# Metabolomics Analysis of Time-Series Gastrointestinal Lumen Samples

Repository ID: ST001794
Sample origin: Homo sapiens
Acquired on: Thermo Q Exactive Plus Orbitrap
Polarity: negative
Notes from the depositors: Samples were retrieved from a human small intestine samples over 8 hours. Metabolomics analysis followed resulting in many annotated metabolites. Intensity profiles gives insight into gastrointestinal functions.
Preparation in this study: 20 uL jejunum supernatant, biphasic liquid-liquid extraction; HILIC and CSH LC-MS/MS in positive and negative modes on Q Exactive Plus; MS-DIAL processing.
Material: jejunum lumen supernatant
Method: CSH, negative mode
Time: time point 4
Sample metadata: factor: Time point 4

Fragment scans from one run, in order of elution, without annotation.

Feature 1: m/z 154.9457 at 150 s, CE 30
**+++ [> 30 %]** 154.9457
**+ [≤ 5 %]** 72.9915

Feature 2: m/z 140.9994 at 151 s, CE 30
**+++ [> 30 %]** 89.3123, 92.0262, 129.1686

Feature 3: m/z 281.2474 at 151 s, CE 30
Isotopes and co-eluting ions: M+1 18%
**+++ [> 30 %]** 281.2474
**+ [≤ 5 %]** 70.3101

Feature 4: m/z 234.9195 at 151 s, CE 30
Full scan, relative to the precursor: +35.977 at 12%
**+++ [> 30 %]** 216.9093, 234.9198
**++ [5–30 %]** 214.9125
**+ [≤ 5 %]** 101.9127, 174.9528

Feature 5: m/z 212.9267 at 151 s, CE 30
**+++ [> 30 %]** 147.0994, 149.1150
**++ [5–30 %]** 92.0490, 93.0522, 136.0419, 137.0453, 140.9998, 142.0033, 148.1113, 156.0110, 157.0140

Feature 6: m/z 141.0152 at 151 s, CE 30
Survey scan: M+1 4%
**+++ [> 30 %]** 108.1101

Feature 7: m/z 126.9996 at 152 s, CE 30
**+++ [> 30 %]** 72.8121, 73.8068, 73.9296

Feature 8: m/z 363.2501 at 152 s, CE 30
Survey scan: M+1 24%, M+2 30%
**+++ [> 30 %]** 281.2473
**++ [5–30 %]** 363.2500

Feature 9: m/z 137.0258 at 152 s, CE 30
**+++ [> 30 %]** 94.9790
**++ [5–30 %]** 72.2066, 76.9682, 78.4679, 84.7529

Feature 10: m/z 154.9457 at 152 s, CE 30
**+++ [> 30 %]** 154.9457
**+ [≤ 5 %]** 72.9913

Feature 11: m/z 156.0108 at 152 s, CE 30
**+++ [> 30 %]** 92.0489, 156.0108
**+ [≤ 5 %]** 78.9719, 79.9794

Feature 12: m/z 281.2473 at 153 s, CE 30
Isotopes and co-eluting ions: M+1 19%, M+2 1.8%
**+++ [> 30 %]** 281.2472
**+ [≤ 5 %]** 70.3097

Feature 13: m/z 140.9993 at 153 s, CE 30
**+++ [> 30 %]** 92.7093

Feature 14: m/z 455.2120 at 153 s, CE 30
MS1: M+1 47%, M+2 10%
**+++ [> 30 %]** 154.9456, 172.9563
**++ [5–30 %]** 281.2475
**+ [≤ 5 %]** 110.9084

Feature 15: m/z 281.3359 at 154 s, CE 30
**+++ [> 30 %]** 70.3099

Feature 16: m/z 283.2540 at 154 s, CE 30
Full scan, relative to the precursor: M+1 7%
**+++ [> 30 %]** 283.2543
**+ [≤ 5 %]** 70.8114

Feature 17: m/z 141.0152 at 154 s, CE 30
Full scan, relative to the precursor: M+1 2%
**+++ [> 30 %]** 71.0526, 73.9713, 76.0507, 87.0881, 89.9389, 94.0645, 97.0396, 107.9729, 121.0231, 131.1340, 136.0711

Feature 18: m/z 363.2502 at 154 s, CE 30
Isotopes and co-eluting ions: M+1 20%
**+++ [> 30 %]** 281.2473
**++ [5–30 %]** 363.2503

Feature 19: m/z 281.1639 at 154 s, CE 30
**+++ [> 30 %]** 281.2473
**+ [≤ 5 %]** 281.1744, 281.3235, 281.3391

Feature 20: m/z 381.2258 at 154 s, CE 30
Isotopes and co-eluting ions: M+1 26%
**+++ [> 30 %]** 98.9702, 281.2474
**++ [5–30 %]** 282.2513, 283.2535
**+ [≤ 5 %]** 78.9637, 198.1367, 198.1583

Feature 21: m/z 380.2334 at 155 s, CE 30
**+++ [> 30 %]** 282.2506
**++ [5–30 %]** 281.2470
**+ [≤ 5 %]** 282.2864

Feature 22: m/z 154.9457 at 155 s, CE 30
**+++ [> 30 %]** 154.9457

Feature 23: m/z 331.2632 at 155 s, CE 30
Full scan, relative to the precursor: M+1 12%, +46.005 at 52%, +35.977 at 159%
**+++ [> 30 %]** 331.2653
**++ [5–30 %]** 313.2553
**+ [≤ 5 %]** 76.9683, 94.9640, 109.0618, 199.2305, 204.0186, 229.1113, 295.2475

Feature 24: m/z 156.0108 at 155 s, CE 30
**+++ [> 30 %]** 92.0489, 156.0108
**+ [≤ 5 %]** 77.9264, 79.9794

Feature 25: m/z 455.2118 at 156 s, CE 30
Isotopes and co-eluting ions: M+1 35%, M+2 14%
**+++ [> 30 %]** 154.9457, 172.9563
**++ [5–30 %]** 281.2469
**+ [≤ 5 %]** 115.1081, 202.0867

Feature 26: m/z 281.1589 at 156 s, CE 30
**+++ [> 30 %]** 70.3100

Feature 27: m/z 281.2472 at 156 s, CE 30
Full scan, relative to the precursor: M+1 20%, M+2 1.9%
**+++ [> 30 %]** 281.2473
**+ [≤ 5 %]** 281.1760, 281.1898, 281.3239

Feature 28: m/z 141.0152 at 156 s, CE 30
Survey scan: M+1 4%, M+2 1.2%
**+++ [> 30 %]** 70.8017, 82.8421, 83.0919, 104.0714

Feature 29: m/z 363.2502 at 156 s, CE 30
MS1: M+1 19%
**+++ [> 30 %]** 281.2473
**++ [5–30 %]** 363.2496

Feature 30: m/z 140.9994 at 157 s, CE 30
**+++ [> 30 %]** 73.4100, 106.6597

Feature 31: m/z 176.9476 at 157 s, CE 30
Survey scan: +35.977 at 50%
**+++ [> 30 %]** 156.9413
**++ [5–30 %]** 94.9790, 158.9380, 176.9479

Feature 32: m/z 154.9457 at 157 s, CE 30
**+++ [> 30 %]** 154.9456
**+ [≤ 5 %]** 72.9914

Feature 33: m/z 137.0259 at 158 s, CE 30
**+++ [> 30 %]** 94.9790
**++ [5–30 %]** 76.4967, 80.6812, 93.2843

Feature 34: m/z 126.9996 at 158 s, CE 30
**+++ [> 30 %]** 94.4255

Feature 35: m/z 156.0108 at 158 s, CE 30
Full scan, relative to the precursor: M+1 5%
**+++ [> 30 %]** 92.0489, 156.0108
**+ [≤ 5 %]** 78.9716, 79.9795

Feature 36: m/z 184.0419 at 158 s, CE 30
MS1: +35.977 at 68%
**+++ [> 30 %]** 184.0419
**++ [5–30 %]** 166.0310
**+ [≤ 5 %]** 70.9754, 75.8783, 76.9682, 90.8654, 94.9790, 121.9165, 124.0490, 152.8515, 182.0275

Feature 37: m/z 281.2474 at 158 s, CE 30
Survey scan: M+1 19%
**+++ [> 30 %]** 281.2473
**+ [≤ 5 %]** 70.3101

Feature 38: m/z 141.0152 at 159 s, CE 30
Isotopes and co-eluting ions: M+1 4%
**+++ [> 30 %]** 74.6507, 136.7482

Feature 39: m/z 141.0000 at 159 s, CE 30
**+++ [> 30 %]** 74.4082, 105.8448, 111.4768

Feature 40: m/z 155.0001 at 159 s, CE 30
**+++ [> 30 %]** 72.9914, 131.1245

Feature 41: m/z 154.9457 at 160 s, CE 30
**+++ [> 30 %]** 154.9457
**+ [≤ 5 %]** 72.9914, 90.8701, 91.0756, 98.0833

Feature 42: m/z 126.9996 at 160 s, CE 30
**+++ [> 30 %]** 126.9039

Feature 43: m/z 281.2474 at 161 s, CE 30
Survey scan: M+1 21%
**+++ [> 30 %]** 281.2473
**+ [≤ 5 %]** 70.3101

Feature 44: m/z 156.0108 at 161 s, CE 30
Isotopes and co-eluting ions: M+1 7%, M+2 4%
**+++ [> 30 %]** 92.0489, 156.0109
**+ [≤ 5 %]** 79.9795

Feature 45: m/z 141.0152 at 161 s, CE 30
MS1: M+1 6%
**+++ [> 30 %]** 71.9760, 72.0534, 73.9828, 78.0568, 83.0434, 97.0380, 104.8520, 108.1370, 112.0317, 113.0418, 116.0664, 117.8882, 118.1413, 129.0978, 134.1118, 137.1738

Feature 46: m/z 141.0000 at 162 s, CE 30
**+++ [> 30 %]** 79.3916

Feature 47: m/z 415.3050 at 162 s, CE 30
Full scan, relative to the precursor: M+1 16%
**+++ [> 30 %]** 314.8718, 378.8647
**++ [5–30 %]** 253.8253, 332.8821

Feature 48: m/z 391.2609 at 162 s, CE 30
**+++ [> 30 %]** 331.2667
**++ [5–30 %]** 181.7881, 242.0941, 295.0996, 311.9878

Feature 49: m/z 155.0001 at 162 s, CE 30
**+++ [> 30 %]** 72.9913, 107.9689

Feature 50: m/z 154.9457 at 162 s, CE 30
**+++ [> 30 %]** 154.9457
**+ [≤ 5 %]** 72.9913

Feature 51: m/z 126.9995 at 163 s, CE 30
**+++ [> 30 %]** 86.4528

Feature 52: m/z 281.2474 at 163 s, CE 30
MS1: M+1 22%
**+++ [> 30 %]** 281.2473
**+ [≤ 5 %]** 199.8365

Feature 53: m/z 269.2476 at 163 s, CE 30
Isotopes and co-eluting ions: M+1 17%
**+++ [> 30 %]** 269.2474
**+ [≤ 5 %]** 204.0239

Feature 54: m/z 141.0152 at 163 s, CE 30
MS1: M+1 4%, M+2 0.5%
**+++ [> 30 %]** 77.0125, 82.8710, 84.0858, 85.8816, 91.9415, 95.0368, 97.0822, 98.0768, 99.9000, 100.1311, 107.0486, 115.8400, 118.0369, 120.8554, 120.8650, 121.0970, 126.0892, 131.8236, 135.0122, 141.0178

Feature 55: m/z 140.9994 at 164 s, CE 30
**+++ [> 30 %]** 72.5506

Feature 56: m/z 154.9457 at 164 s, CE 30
**+++ [> 30 %]** 154.9457
**+ [≤ 5 %]** 72.9913, 92.0488, 101.9733, 120.1593

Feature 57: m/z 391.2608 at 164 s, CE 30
**+++ [> 30 %]** 201.7939, 331.2645
**++ [5–30 %]** 261.8109, 348.8385

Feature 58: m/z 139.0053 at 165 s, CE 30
**+++ [> 30 %]** 96.9583
**++ [5–30 %]** 79.7590, 101.6489, 139.0056
**+ [≤ 5 %]** 71.6525

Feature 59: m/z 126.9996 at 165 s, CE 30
**+++ [> 30 %]** 92.8124

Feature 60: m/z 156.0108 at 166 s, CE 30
**+++ [> 30 %]** 92.0489, 156.0108
**+ [≤ 5 %]** 78.9717, 79.9794, 94.9983

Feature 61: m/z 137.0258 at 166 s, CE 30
**+++ [> 30 %]** 94.9792
**++ [5–30 %]** 76.9684, 79.7576, 88.0490, 99.2250

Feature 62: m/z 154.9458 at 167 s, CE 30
**+++ [> 30 %]** 154.9457
**+ [≤ 5 %]** 72.9914, 90.9334

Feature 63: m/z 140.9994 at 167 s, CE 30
**+++ [> 30 %]** 89.2261
